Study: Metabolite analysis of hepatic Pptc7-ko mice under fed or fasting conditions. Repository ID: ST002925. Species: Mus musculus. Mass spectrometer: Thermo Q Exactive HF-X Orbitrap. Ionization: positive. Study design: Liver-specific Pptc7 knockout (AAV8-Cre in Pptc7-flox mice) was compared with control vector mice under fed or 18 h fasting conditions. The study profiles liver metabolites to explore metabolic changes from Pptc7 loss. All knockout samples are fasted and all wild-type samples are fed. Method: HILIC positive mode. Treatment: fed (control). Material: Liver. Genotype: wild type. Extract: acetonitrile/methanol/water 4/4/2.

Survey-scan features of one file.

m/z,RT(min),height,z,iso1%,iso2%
160.0966,0.03,4.6e5,-,-,-
186.9950,0.04,1.1e6,-,-,-
139.9145,0.12,2.4e6,-,-,-
208.9180,0.12,9.5e5,-,-,-
164.9671,0.12,6.5e5,-,-,-
148.9931,0.13,3.8e6,-,-,-
146.0186,0.13,3.3e6,-,-,-
190.0196,0.17,5.6e5,-,-,-
202.9688,0.22,5.9e5,-,-,-
701.4082,0.27,1.5e6,-,-,-
192.9441,0.27,1.2e6,-,-,-
158.0962,0.27,5.0e5,-,-,-
233.9705,0.29,4.4e5,-,-,-
107.9670,0.30,3.8e6,-,-,-
123.9407,0.30,2.5e6,-,-,-
179.1176,0.34,3.1e5,-,-,-
165.1132,0.37,6.4e5,-,-,-
207.1237,0.37,3.4e5,-,-,-
142.1225,0.38,6.8e5,-,-,-
246.2423,0.40,3.0e5,-,-,-
708.5104,0.42,2.7e6,1,46,-
475.2965,0.42,2.5e6,-,-,-
694.4945,0.42,8.0e5,-,-,-
487.2963,0.44,1.3e6,-,-,-
199.9987,0.44,1.3e6,-,-,-
432.2373,0.44,7.7e5,1,27,-
269.2258,0.45,3.6e6,1,19,-
146.9801,0.45,2.3e6,-,-,-
872.7676,0.45,2.0e6,1,52,-
874.7825,0.45,1.5e6,1,63,-
607.3899,0.45,1.3e6,1,41,-
212.0947,0.45,1.3e6,-,-,-
920.7676,0.45,1.3e6,1,60,-
870.7516,0.45,8.7e5,-,-,-
922.7813,0.45,8.6e5,-,-,-
896.7670,0.45,7.5e5,-,-,-
575.5034,0.45,7.1e5,-,-,-
846.7516,0.45,6.2e5,-,-,-
354.3359,0.45,5.4e5,-,-,-
736.5412,0.45,5.0e5,-,-,-
877.7237,0.45,4.4e5,-,-,-
421.2202,0.46,2.7e6,-,-,-
120.0889,0.46,8.8e5,-,-,-
894.7519,0.46,7.7e5,-,-,-
199.0009,0.46,4.0e5,-,-,-
204.0508,0.47,4.0e6,-,-,-
259.1687,0.47,2.8e6,-,-,-
156.1380,0.47,2.1e6,-,-,-
130.1589,0.48,3.9e6,-,-,-
350.2224,0.48,2.9e6,-,-,-
327.1703,0.48,2.9e6,-,-,-
469.3852,0.48,2.0e6,-,-,-
198.1274,0.48,1.4e6,-,-,-
499.3957,0.48,3.9e6,-,-,-
422.3825,0.48,3.7e6,-,-,-
358.2478,0.48,3.2e6,-,-,-
393.7910,0.48,3.2e6,-,-,-
293.1850,0.48,3.0e6,-,-,-
390.2743,0.48,2.8e6,-,-,-
375.7940,0.48,2.4e6,-,-,-
436.3980,0.48,2.4e6,-,-,-
364.3408,0.48,2.4e6,-,-,-
480.4251,0.48,2.3e6,-,-,-
505.4107,0.48,2.2e6,-,-,-
96.1577,0.48,1.7e6,-,-,-
132.0475,0.49,2.8e6,-,-,-
156.1015,0.49,2.7e6,-,-,-
507.2718,0.49,2.2e6,-,-,-
395.2000,0.49,2.0e6,-,-,-
133.1010,0.49,1.9e6,-,-,-
351.3223,0.49,1.7e6,-,-,-
96.1560,0.49,1.6e6,-,-,-
299.0336,0.49,1.6e6,-,-,-
435.3308,0.49,1.5e6,-,-,-
116.0706,0.50,3.3e6,-,-,-
510.4354,0.50,2.7e6,-,-,-
461.3477,0.50,2.0e6,-,-,-
463.3266,0.51,4.0e6,-,-,-
181.1008,0.51,2.7e6,-,-,-
150.0911,0.51,2.1e6,-,-,-
210.1272,0.52,3.7e6,-,-,-
435.3678,0.52,3.6e6,-,-,-
550.2649,0.52,2.2e6,-,-,-
215.1572,0.52,2.2e6,-,-,-
573.3785,0.52,1.7e6,-,-,-
98.7521,0.52,1.6e6,-,-,-
111.0442,0.53,3.7e6,-,-,-
413.1946,0.53,3.1e6,-,-,-
415.7586,0.53,2.7e6,-,-,-
445.2912,0.53,2.6e6,-,-,-
83.0496,0.53,2.5e6,-,-,-
85.0288,0.53,2.5e6,-,-,-
282.2786,0.53,2.4e6,-,-,-
347.3051,0.53,2.4e6,-,-,-
414.6560,0.53,2.3e6,-,-,-
252.1377,0.53,2.3e6,-,-,-
80.0499,0.53,1.7e6,-,-,-
474.2673,0.53,1.6e6,-,-,-
173.0957,0.53,1.6e6,-,-,-
98.7538,0.53,1.5e6,-,-,-
351.3084,0.53,1.5e6,-,-,-
81.0339,0.53,8.9e5,-,-,-
487.3594,0.53,3.8e6,-,-,-
256.0453,0.53,3.8e6,-,-,-
501.3750,0.53,3.5e6,-,-,-
497.1928,0.53,3.0e6,-,-,-
279.1221,0.53,2.2e6,-,-,-
372.3464,0.53,1.3e6,-,-,-
333.2772,0.53,1.2e6,-,-,-
89.0601,0.54,3.4e6,-,-,-
440.3570,0.54,2.8e6,-,-,-
366.2994,0.54,2.5e6,-,-,-
171.1488,0.54,2.2e6,-,-,-
167.9933,0.54,1.9e6,-,-,-
145.1220,0.54,1.7e6,-,-,-
384.3095,0.54,1.6e6,-,-,-
382.2941,0.54,1.6e6,-,-,-
319.2739,0.54,1.4e6,-,-,-
509.3476,0.54,1.1e6,-,-,-
121.0648,0.54,1.0e6,-,-,-
196.0423,0.55,3.7e6,-,-,-
392.3122,0.55,2.5e6,-,-,-
120.0809,0.55,2.2e6,-,-,-
549.3031,0.55,2.0e6,-,-,-
450.3503,0.55,1.5e6,-,-,-
138.1275,0.56,2.2e6,-,-,-
284.2213,0.56,1.4e6,-,-,-
397.3060,0.56,1.3e6,-,-,-
258.2059,0.57,2.0e6,-,-,-
123.0804,0.57,1.7e6,-,-,-
109.1014,0.57,1.4e6,-,-,-
97.0651,0.57,9.6e5,-,-,-
346.2732,0.57,7.1e5,-,-,-
595.3480,0.58,3.8e6,-,-,-
198.1848,0.58,3.8e6,-,-,-
180.1015,0.58,3.7e6,-,-,-
658.5085,0.58,3.7e6,-,-,-
288.0175,0.58,3.6e6,-,-,-
625.5177,0.58,3.5e6,1,45,-
431.2053,0.58,3.5e6,-,-,-
836.5422,0.58,3.5e6,-,-,-
339.2523,0.58,3.3e6,-,-,-
254.1238,0.58,2.8e6,-,-,-
603.5337,0.58,2.7e6,1,33,-
511.2294,0.58,2.7e6,1,33,-
266.0875,0.58,2.7e6,-,-,-
268.2264,0.58,2.7e6,-,-,-
887.5584,0.58,2.7e6,1,48,-
300.2890,0.58,2.7e6,-,-,-
563.2642,0.58,2.7e6,-,-,-
448.2317,0.58,2.6e6,-,-,-
601.5170,0.58,2.5e6,1,41,-
746.5602,0.58,2.5e6,-,-,-
156.1017,0.58,2.4e6,-,-,-
212.1640,0.58,2.4e6,-,-,-
550.3005,0.58,2.4e6,-,-,-
226.0561,0.58,2.1e6,-,-,-
317.2102,0.58,2.0e6,-,-,-
122.0964,0.58,2.0e6,-,-,-
651.5333,0.58,2.0e6,1,51,-
95.0859,0.58,1.7e6,-,-,-
329.2792,0.58,1.7e6,-,-,-
808.5126,0.58,1.7e6,-,-,-
593.3324,0.58,1.6e6,-,-,-
343.1744,0.58,1.5e6,-,-,-
812.5445,0.58,1.4e6,1,49,-
155.1176,0.58,1.4e6,-,-,-
165.0907,0.58,1.4e6,-,-,-
364.2838,0.58,1.2e6,-,-,-
307.2006,0.58,1.2e6,-,-,-
81.0703,0.58,1.2e6,-,-,-
121.1011,0.58,1.1e6,-,-,-
333.1834,0.58,1.0e6,-,-,-
204.1051,0.58,9.4e5,-,-,-
905.5912,0.58,8.7e5,-,-,-
181.0967,0.58,7.2e5,-,-,-
135.1167,0.58,6.9e5,-,-,-
363.2883,0.58,5.7e5,-,-,-
300.2010,0.59,4.0e6,-,-,-
738.5051,0.59,4.0e6,1,43,-
337.2516,0.59,4.0e6,-,-,-
388.2524,0.59,3.9e6,-,-,-
476.3054,0.59,3.4e6,-,-,-
432.2793,0.59,3.4e6,1,18,-
515.3141,0.59,3.2e6,-,-,-
460.2504,0.59,2.2e6,-,-,-
327.2005,0.59,2.0e6,-,-,-
361.2729,0.59,1.8e6,-,-,-
649.5174,0.59,1.7e6,-,-,-
126.0218,0.59,1.6e6,-,-,-
522.2851,0.59,1.3e6,-,-,-
355.2613,0.59,1.3e6,-,-,-
353.2467,0.59,8.8e5,-,-,-
289.2478,0.59,6.7e5,-,-,-
778.5352,0.59,6.7e5,-,-,-
283.1745,0.59,3.3e6,-,-,-
536.2642,0.59,3.1e6,-,-,-
520.3314,0.59,2.7e6,-,-,-
564.3577,0.59,2.1e6,-,-,-
652.4103,0.59,1.1e6,-,-,-
299.1481,0.59,8.1e5,-,-,-
796.5807,0.59,5.4e5,-,-,-
816.5475,0.59,3.9e5,-,-,-
583.3224,0.59,3.4e5,-,-,-
256.1748,0.60,2.2e6,-,-,-
244.2267,0.60,2.1e6,-,-,-
555.2568,0.60,9.0e5,-,-,-
226.2160,0.60,8.1e5,-,-,-
212.1488,0.60,6.7e5,-,-,-
696.4358,0.60,6.2e5,-,-,-
408.2848,0.60,5.2e5,-,-,-
332.3303,0.61,3.3e6,1,28,-
349.1824,0.61,2.9e6,1,13,-
365.1563,0.61,1.6e6,1,17,-
75.0446,0.61,1.4e6,-,-,-
393.2088,0.61,1.3e6,-,-,-
332.3155,0.61,1.3e6,-,-,-
238.1467,0.61,1.2e6,-,-,-
346.3306,0.61,1.2e6,-,-,-
525.2867,0.61,9.8e5,1,31,-
569.3131,0.61,8.7e5,-,-,-
613.3399,0.61,6.4e5,-,-,-
409.1823,0.61,5.9e5,-,-,-
374.3619,0.61,5.6e5,-,-,-
248.0380,0.61,4.9e5,-,-,-
360.3614,0.61,4.9e5,-,-,-
362.3255,0.61,4.5e5,-,-,-
242.2837,0.61,3.2e5,-,-,-
304.2840,0.62,3.8e6,1,17,-
318.2996,0.62,3.7e6,1,17,-
256.2992,0.62,1.3e6,-,-,-
293.1522,0.62,1.1e6,-,-,-
277.1042,0.62,1.0e6,-,-,-
383.1435,0.62,8.9e5,-,-,-
316.3204,0.62,6.2e5,-,-,-
233.0781,0.62,6.1e5,-,-,-
284.9718,0.62,3.5e5,-,-,-
321.1301,0.63,3.2e6,1,21,-
232.0609,0.63,2.4e6,-,-,-
744.5513,0.63,2.2e6,-,-,-
210.0790,0.63,2.2e6,-,-,-
788.5169,0.63,2.2e6,-,-,-
553.2552,0.63,2.1e6,-,-,-
316.2111,0.63,2.0e6,-,-,-
279.2038,0.63,1.7e6,-,-,-
837.5459,0.63,1.6e6,-,-,-
186.9949,0.63,1.4e6,-,-,-
814.5324,0.63,1.3e6,1,41,-
834.5978,0.63,1.0e6,-,-,-
854.5669,0.63,9.5e5,1,54,-
457.1806,0.63,9.3e5,-,-,-
714.5050,0.63,8.4e5,1,65,-
809.5160,0.63,7.8e5,-,-,-
910.5476,0.63,7.7e5,-,-,-
576.2354,0.63,7.3e5,-,-,-
395.1667,0.63,7.1e5,-,-,-
330.3357,0.63,7.1e5,-,-,-
392.3126,0.63,7.1e5,-,-,-
858.5234,0.63,7.0e5,-,-,-
268.9978,0.63,6.9e5,-,-,-
589.3260,0.63,6.6e5,-,-,-
270.3149,0.63,6.5e5,-,-,-
374.3025,0.63,6.2e5,-,-,-
851.3957,0.63,6.1e5,-,-,-
144.1017,0.63,5.3e5,-,-,-
337.1039,0.63,5.2e5,-,-,-
260.1285,0.63,4.8e5,-,-,-
812.4445,0.63,4.5e5,-,-,-
784.5122,0.63,4.3e5,-,-,-
481.2186,0.63,4.1e5,-,-,-
408.3058,0.63,4.0e5,-,-,-
307.2348,0.63,3.8e5,-,-,-
162.1120,0.63,3.4e5,-,-,-
867.3694,0.63,3.3e5,-,-,-
806.5676,0.64,3.4e6,1,50,26
181.0281,0.64,2.5e6,-,-,-
199.9986,0.64,2.5e6,-,-,-
284.2000,0.64,1.6e6,1,28,-
832.5830,0.64,1.2e6,1,47,-
471.3055,0.64,1.1e6,-,-,-
802.4764,0.64,7.2e5,1,38,-
782.5672,0.64,7.2e5,1,64,-
165.0506,0.64,6.9e5,-,-,-
199.0009,0.64,6.4e5,-,-,-
830.5668,0.64,6.4e5,-,-,-
789.4653,0.64,6.3e5,-,-,-
174.0815,0.64,5.0e5,-,-,-
810.5970,0.64,4.7e5,-,-,-
243.1199,0.64,4.6e5,-,-,-
435.3147,0.64,4.6e5,-,-,-
760.4864,0.64,3.7e5,-,-,-
804.5514,0.64,3.3e5,-,-,-
110.0601,0.64,3.2e5,-,-,-
222.0544,0.65,7.0e5,-,-,-
289.2924,0.65,3.6e5,-,-,-
294.0223,0.66,1.1e6,-,-,-
909.5439,0.66,1.0e6,-,-,-
570.2321,0.66,6.6e5,-,-,-
202.9689,0.66,5.3e5,-,-,-
835.6024,0.66,4.9e5,-,-,-
284.2941,0.66,4.5e5,-,-,-
503.2820,0.66,4.2e5,-,-,-
146.0186,0.66,3.7e6,-,-,-
74.0969,0.66,1.1e6,-,-,-
88.0761,0.66,1.0e6,-,-,-
299.1000,0.66,9.6e5,-,-,-
812.5134,0.66,7.2e5,1,47,-
576.3306,0.66,4.7e5,1,60,-
218.9428,0.66,3.6e5,-,-,-
449.3475,0.67,8.4e5,-,-,-
164.0736,0.68,1.6e6,-,-,-
199.9902,0.68,7.1e5,-,-,-
122.9831,0.68,5.2e5,-,-,-
158.9637,0.68,4.4e5,-,-,-
79.0418,0.69,1.1e6,-,-,-
639.3489,0.69,7.3e5,-,-,-
713.3026,0.69,4.1e5,-,-,-
257.2662,0.69,3.1e5,-,-,-
79.9901,0.70,3.3e6,-,-,-
489.3172,0.71,4.7e5,-,-,-
129.1020,0.71,4.2e5,-,-,-
446.2526,0.72,2.7e6,1,29,-
123.3906,0.72,2.4e6,-,-,-
122.7214,0.72,2.4e6,-,-,-
708.5100,0.72,2.3e6,1,46,-
136.9399,0.72,8.5e5,-,-,-
96.0447,0.72,8.5e5,-,-,-
585.2677,0.72,3.9e5,-,-,-
174.9377,0.72,3.4e5,-,-,-
638.3459,0.73,2.5e6,-,-,-
599.3892,0.73,1.7e6,1,42,-
407.3008,0.73,1.2e6,-,-,-
653.3207,0.73,1.0e6,1,43,-
712.2995,0.73,8.7e5,-,-,-
498.3066,0.73,8.4e5,1,33,-
694.4940,0.73,7.1e5,-,-,-
298.1676,0.73,6.5e5,-,-,-
636.3295,0.73,6.2e5,1,40,-
695.4975,0.73,5.5e5,-,-,-
567.1520,0.73,3.9e5,-,-,-
467.0872,0.73,3.7e5,-,-,-
317.2119,0.73,3.7e5,-,-,-
584.2615,0.73,3.2e5,-,-,-
139.0862,0.74,6.2e5,-,-,-
314.1082,0.74,5.1e5,-,-,-
124.0867,0.75,3.2e6,1,11,-
122.7222,0.75,1.9e6,-,-,-
123.3898,0.75,1.9e6,-,-,-
528.2694,0.75,4.9e5,-,-,-
166.0973,0.75,3.9e5,-,-,-
86.0968,0.76,1.3e6,-,-,-
198.0613,0.76,5.0e5,-,-,-
300.6998,0.76,4.9e5,-,-,-
184.0601,0.77,6.8e5,-,-,-
259.2011,0.77,6.3e5,-,-,-
97.0763,0.77,5.8e5,-,-,-
142.1224,0.77,4.3e5,-,-,-
132.1018,0.77,1.0e6,-,-,-
228.2317,0.77,3.4e5,-,-,-
79.0217,0.78,2.2e6,-,-,-
294.0221,0.78,2.0e6,1,17,-
219.1123,0.79,1.5e6,-,-,-
247.1146,0.79,1.2e6,-,-,-
120.9662,0.79,1.1e6,-,-,-
202.0857,0.79,9.5e5,-,-,-
633.3163,0.79,3.1e5,-,-,-
79.9902,0.80,3.1e6,-,-,-
702.4112,0.80,4.1e5,-,-,-
98.0716,0.81,9.5e5,-,-,-
122.9686,0.81,9.1e5,-,-,-
163.0863,0.81,6.6e5,-,-,-
460.3771,0.81,4.9e5,-,-,-
123.1436,0.82,3.8e6,-,-,-
245.1855,0.82,3.3e6,1,13,-
253.1212,0.82,5.6e5,-,-,-
72.0813,0.82,4.0e5,-,-,-
469.3262,0.82,3.9e5,-,-,-
620.4369,0.82,3.4e5,-,-,-
721.5053,0.83,1.4e6,1,51,-
726.4604,0.83,8.8e5,1,50,-
137.0597,0.83,5.7e5,-,-,-
170.1171,0.83,4.3e5,-,-,-
659.3890,0.83,3.3e5,-,-,-
179.0699,0.83,3.2e5,-,-,-
136.0754,0.84,9.2e5,-,-,-
233.0782,0.84,8.0e5,-,-,-
610.2996,0.84,6.9e5,1,59,-
505.3110,0.84,3.8e5,-,-,-
254.1721,0.84,3.1e5,-,-,-
272.0920,0.85,1.6e6,-,-,-
248.0381,0.85,1.3e6,-,-,-
250.1099,0.85,1.0e6,-,-,-
446.3620,0.85,8.1e5,-,-,-
212.1487,0.85,7.3e5,-,-,-
262.2371,0.85,3.4e5,-,-,-
200.0888,0.85,3.2e5,-,-,-
339.2885,0.85,3.1e5,-,-,-
118.1227,0.85,3.1e5,-,-,-
79.0217,0.86,3.2e6,-,-,-
226.0562,0.86,7.8e5,-,-,-
